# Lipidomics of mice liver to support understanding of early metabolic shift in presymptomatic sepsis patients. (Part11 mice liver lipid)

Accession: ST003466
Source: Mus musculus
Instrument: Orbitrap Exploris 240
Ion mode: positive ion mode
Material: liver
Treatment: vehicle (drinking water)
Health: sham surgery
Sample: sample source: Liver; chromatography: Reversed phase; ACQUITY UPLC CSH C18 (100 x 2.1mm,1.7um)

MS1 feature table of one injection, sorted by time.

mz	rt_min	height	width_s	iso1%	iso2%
1001.758	15.81	2.5e5	7	48	-
637.017	15.81	2.2e5	3	98	-
1017.729	15.81	1.9e5	6	90	-
965.699	15.82	1.8e6	4	60	-
865.668	15.82	1.8e6	5	55	23
1000.832	15.82	1.6e6	4	70	-
975.742	15.82	1.2e6	3	60	27
991.716	15.82	9.7e5	5	69	45
986.817	15.82	9.0e5	5	69	-
886.786	15.83	1.4e6	6	63	21
1026.847	15.83	7.7e5	5	76	36
998.814	15.83	4.9e5	5	66	-
1012.833	15.83	4.6e5	5	72	-
704.518	15.83	2.0e5	7	-	-
767.563	15.83	1.8e5	5	-	-
1278.352	15.85	3.6e5	4	75	-
720.874	15.85	2.0e5	11	-	-
934.677	15.85	1.9e5	4	-	-
989.283	15.86	1.5e6	4	-	-
868.739	15.86	7.5e5	3	54	-
782.575	15.86	3.2e5	4	-	-
468.390	15.86	2.8e5	116	-	-
885.769	15.86	2.2e5	15	-	-
600.468	15.86	1.8e5	55	-	-
910.785	15.88	6.4e5	4	77	-
959.684	15.88	3.9e5	5	83	40
533.280	15.88	2.1e5	10	-	-
520.333	15.88	1.8e5	10	-	-
203.086	15.89	6.2e5	8	-	-
966.847	15.89	5.0e5	7	68	-
882.754	15.89	4.8e5	5	51	-
981.866	15.89	2.9e5	6	-	-
733.543	15.89	2.9e5	5	-	-
759.567	15.89	2.8e5	5	-	-
484.385	15.89	2.4e5	119	-	-
558.421	15.89	2.3e5	38	-	-
754.691	15.89	2.3e5	9	-	-
811.601	15.89	2.1e5	6	-	-
584.473	15.89	1.7e5	18	-	-
726.643	15.90	6.8e5	5	-	-
986.703	15.90	3.1e5	6	76	-
1006.721	15.90	2.8e5	7	-	-
396.332	15.90	2.2e5	10	-	-
683.601	15.91	1.8e6	7	37	13
908.770	15.91	4.8e5	6	58	-
482.405	15.91	4.8e5	387	-	-
512.416	15.91	3.1e5	12	-	-
514.395	15.91	2.2e5	19	-	-
227.451	15.91	1.9e5	9	-	-
740.220	15.92	3.9e5	5	-	-
570.458	15.92	3.7e5	76	-	-
934.786	15.92	3.0e5	4	62	-
770.706	15.92	2.8e5	7	-	-
806.723	15.92	2.3e5	5	-	-
759.896	15.92	2.1e5	9	-	-
973.804	15.93	9.6e5	6	-	-
961.799	15.93	4.7e5	4	-	-
1019.733	15.93	2.9e5	3	-	-
898.167	15.93	2.4e5	10	-	-
803.588	15.93	2.3e5	5	-	-
681.484	15.93	1.7e5	13	-	-
832.739	15.94	4.6e5	5	49	-
1028.862	15.94	2.5e5	5	-	-
572.437	15.94	2.1e5	20	-	-
331.248	15.94	2.1e5	6	-	-
1000.833	15.95	1.9e5	3	-	-
784.722	15.96	2.4e5	7	-	-
741.653	15.96	1.8e5	6	-	-
977.759	15.97	2.7e5	5	-	-
701.526	15.97	2.0e5	9	-	-
858.755	15.98	1.5e6	4	63	-
863.710	15.98	7.5e5	4	60	22
879.685	15.98	4.8e5	4	60	-
1026.293	16.00	1.0e6	4	176	-
721.553	16.00	1.0e6	9	46	17
685.436	16.00	2.3e5	5	55	-
884.770	16.01	1.1e6	5	66	-
889.725	16.01	5.5e5	5	66	16
905.698	16.01	3.1e5	5	60	-
216.923	16.01	2.1e5	52	-	-
953.757	16.04	1.5e6	5	60	21
1004.864	16.04	1.3e6	5	78	42
990.848	16.04	8.6e5	5	55	-
970.734	16.04	7.1e5	5	-	-
1351.374	16.04	2.8e5	4	123	75
774.565	16.04	2.3e5	11	-	-
665.498	16.04	1.8e5	7	-	-
794.723	16.05	5.8e5	5	43	-
768.708	16.05	5.5e5	7	-	-
937.798	16.05	4.8e5	4	-	-
824.770	16.05	4.2e5	6	59	-
910.786	16.05	3.7e5	5	-	-
995.733	16.05	2.1e5	5	79	-
764.574	16.05	2.1e5	5	-	-
799.678	16.05	1.9e5	5	-	-
934.785	16.06	4.1e5	5	77	-
850.782	16.06	3.4e5	7	76	-
848.515	16.06	2.4e5	129	53	-
731.535	16.06	2.0e5	6	-	-
998.818	16.06	1.9e5	5	74	-
476.306	16.06	1.8e5	7	-	-
721.580	16.07	3.7e5	5	-	-
876.799	16.09	1.5e6	4	58	-
825.694	16.09	1.2e6	5	59	-
862.785	16.09	5.9e5	5	50	-
841.669	16.09	5.5e5	3	46	22
1063.802	16.12	1.7e6	3	163	-
1063.301	16.12	8.0e5	3	-	-
900.279	16.12	4.1e5	2	-	-
528.411	16.13	2.7e5	18	-	-
935.684	16.14	7.0e5	3	59	47
962.703	16.14	6.4e5	5	77	-
616.463	16.14	3.0e5	10	-	-
283.175	16.14	2.9e5	5	-	-
227.452	16.14	2.8e5	7	-	-
556.442	16.14	2.8e5	5	-	-
203.086	16.15	1.4e6	5	-	-
913.798	16.15	1.1e6	5	-	-
972.801	16.15	9.8e5	4	96	-
873.884	16.15	8.7e5	3	-	-
983.883	16.15	5.1e5	5	-	-
694.519	16.15	4.5e5	7	-	-
304.300	16.15	3.8e5	6	-	-
218.195	16.15	3.8e5	3	-	-
752.559	16.15	2.9e5	7	-	-
614.484	16.15	2.8e5	7	-	-
224.700	16.15	2.8e5	3	-	-
911.791	16.15	2.7e5	7	-	-
354.285	16.15	2.3e5	13	-	-
968.865	16.16	1.1e6	4	73	-
896.706	16.16	8.6e5	6	-	-
886.783	16.16	5.9e5	5	76	-
782.723	16.16	5.6e5	8	56	-
912.798	16.16	5.4e5	4	-	-
961.699	16.16	4.7e5	4	-	-
526.432	16.16	4.0e5	188	-	-
709.519	16.16	3.8e5	7	-	-
788.480	16.16	2.8e5	7	-	-
227.448	16.16	2.7e5	5	-	-
965.715	16.16	2.4e5	5	-	-
704.519	16.16	2.3e5	9	-	-
716.437	16.16	2.0e5	16	-	-
684.203	16.16	1.9e5	9	-	-
971.732	16.17	9.8e5	6	-	-
782.572	16.17	3.4e5	2	-	-
988.718	16.17	3.0e5	5	-	-
778.915	16.17	2.3e5	11	-	-
432.280	16.17	2.2e5	17	-	-
714.619	16.18	5.4e5	3	-	-
468.390	16.18	3.3e5	73	-	-
723.534	16.18	2.8e5	15	-	-
496.421	16.18	2.4e5	290	-	-
440.358	16.18	2.2e5	96	-	-
952.831	16.19	1.9e6	4	51	-
902.730	16.19	5.0e5	4	-	-
1004.864	16.21	1.8e6	5	86	-
990.849	16.21	9.4e5	5	79	47
917.700	16.21	4.4e5	3	90	-
1426.392	16.21	2.6e5	3	90	-
808.739	16.21	2.4e5	7	-	-
787.678	16.21	2.4e5	5	-	-
969.731	16.22	1.8e6	5	56	-
976.831	16.22	9.6e5	7	64	-
974.816	16.22	8.2e5	5	59	-
838.786	16.22	3.9e5	9	60	-
1030.879	16.23	2.6e5	4	69	-
995.742	16.23	2.5e5	5	78	43
685.436	16.23	1.8e5	12	-	-
1100.311	16.24	5.9e5	4	203	-
979.773	16.24	3.2e5	5	63	-
936.796	16.24	2.7e5	6	121	-
705.582	16.25	4.1e5	12	47	-
839.710	16.25	2.4e5	7	62	-
860.770	16.26	1.7e6	5	56	22
865.726	16.26	9.6e5	4	58	18
881.699	16.26	5.3e5	5	63	25
917.835	16.26	5.1e5	5	35	-
903.823	16.26	2.4e5	6	-	-
886.786	16.29	1.6e6	5	63	-
891.741	16.29	9.2e5	5	55	21
955.771	16.29	8.7e5	7	76	24
1006.878	16.29	7.5e5	6	71	30
943.851	16.29	6.2e5	5	-	-
907.715	16.29	5.6e5	5	55	33
972.750	16.29	4.5e5	5	-	-
993.867	16.30	2.3e5	8	64	-
945.731	16.32	1.7e6	7	75	-
912.801	16.32	5.9e5	5	60	-
917.757	16.32	2.8e5	4	65	-
981.867	16.33	1.5e6	7	46	16
940.833	16.33	1.5e6	4	57	-
967.852	16.33	6.6e5	7	80	-
278.893	16.33	2.3e5	127	-	-
939.814	16.33	2.1e5	6	-	-
1137.321	16.35	4.8e5	3	180	-
870.832	16.35	3.7e5	4	-	-
899.875	16.35	2.8e5	3	-	-
902.743	16.35	2.4e5	3	-	-
828.792	16.36	1.3e6	4	-	-
884.854	16.36	7.4e5	4	-	-
